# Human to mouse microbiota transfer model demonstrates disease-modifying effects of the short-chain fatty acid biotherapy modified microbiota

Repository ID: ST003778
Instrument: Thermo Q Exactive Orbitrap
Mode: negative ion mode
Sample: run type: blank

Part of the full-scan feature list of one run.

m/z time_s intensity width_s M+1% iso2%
681.4322 686 4.3e4 27 - -
365.3741 686 3.9e4 9 - -
222.9247 686 3.0e4 16 - -
758.7489 687 7.1e4 12 - -
749.7543 687 6.4e4 31 - -
663.8018 687 5.3e4 20 - -
743.7402 687 4.4e4 8 - -
760.0811 687 3.9e4 6 - -
602.3004 688 6.6e4 11 - -
567.8001 688 3.8e4 6 - -
531.8099 688 3.3e4 11 - -
130.0506 688 3.3e4 12 - -
292.1917 689 4.1e4 8 - -
830.7240 690 6.0e4 8 - -
534.8211 690 5.4e4 37 - -
565.8031 690 5.2e4 25 - -
744.7411 690 4.9e4 13 - -
620.7825 690 4.9e4 22 - -
463.8474 690 4.8e4 6 - -
119.0499 690 4.5e4 8 - -
883.7034 690 4.1e4 7 - -
716.7507 691 8.4e4 10 - -
428.8594 691 5.4e4 20 - -
863.6995 691 4.9e4 8 - -
939.6883 691 4.8e4 24 - -
719.2602 691 4.5e4 10 - -
992.6684 691 3.8e4 8 - -
347.8630 691 3.4e4 5 - -
597.3860 691 3.3e4 35 - -
333.8816 692 7.3e4 28 - -
822.7242 692 5.7e4 18 - -
666.2790 692 5.1e4 27 - -
251.9199 692 4.8e4 23 - -
687.4339 692 3.2e4 9 - -
916.6870 693 6.1e4 10 - -
958.6731 693 4.7e4 9 - -
504.8584 693 4.7e4 14 - -
755.7647 693 4.2e4 8 - -
398.8661 693 3.5e4 13 - -
154.9474 693 3.5e4 7 - -
135.0450 693 3.4e4 11 - -
261.1368 693 3.0e4 6 - -
222.9247 693 3.0e4 7 - -
144.0664 693 2.9e4 8 - -
100.9761 694 8.2e4 10 - -
304.4034 694 7.4e4 59 - -
736.7945 694 6.4e4 7 - -
702.7851 694 6.1e4 9 - -
599.8310 694 5.6e4 14 - -
772.7378 694 5.4e4 16 - -
144.9923 694 4.6e4 25 - -
334.8791 694 4.2e4 12 - -
708.2643 694 4.1e4 7 - -
91.0219 694 3.4e4 5 - -
269.2485 694 3.4e4 27 - -
296.9069 694 3.3e4 17 - -
298.1897 694 4.0e4 7 - -
247.9305 694 3.7e4 23 - -
569.8143 694 3.0e4 7 - -
512.8221 695 6.6e4 73 - -
400.8951 695 3.9e4 23 - -
144.9542 696 6.4e4 21 - -
618.7958 696 5.6e4 21 - -
520.8123 696 4.2e4 8 - -
122.9819 696 3.4e4 9 - -
928.7035 696 3.4e4 7 - -
419.8674 696 3.3e4 9 - -
830.7222 697 8.1e4 58 - -
757.7381 697 6.0e4 45 - -
451.8469 697 4.0e4 24 - -
655.2834 697 3.8e4 49 - -
1030.6376 698 4.7e4 13 - -
858.0355 698 4.2e4 8 - -
716.7543 699 5.9e4 9 - -
418.3564 699 5.6e4 39 - -
719.7619 699 4.5e4 7 - -
144.9946 700 5.2e4 14 - -
398.3602 700 5.0e4 34 - -
205.1599 700 3.2e4 7 - -
712.7430 701 6.1e4 23 - -
947.6765 701 5.8e4 10 - -
248.9269 701 4.9e4 14 - -
602.7995 701 4.7e4 19 - -
842.7154 701 4.6e4 7 - -
602.3011 701 3.5e4 15 - -
858.7062 702 5.2e4 22 - -
141.9815 702 4.2e4 16 - -
747.7858 703 5.4e4 8 - -
905.6903 703 4.6e4 10 - -
760.0789 703 4.1e4 7 - -
334.9180 703 3.4e4 8 - -
686.2766 704 6.3e4 21 - -
144.9871 704 5.4e4 23 - -
726.7475 704 5.4e4 19 - -
671.7827 704 5.0e4 6 - -
560.3155 704 4.4e4 22 - -
238.1084 704 3.7e4 14 - -
652.7857 705 9.5e4 76 - -
689.4393 705 5.3e4 10 - -
681.4315 705 4.6e4 11 - -
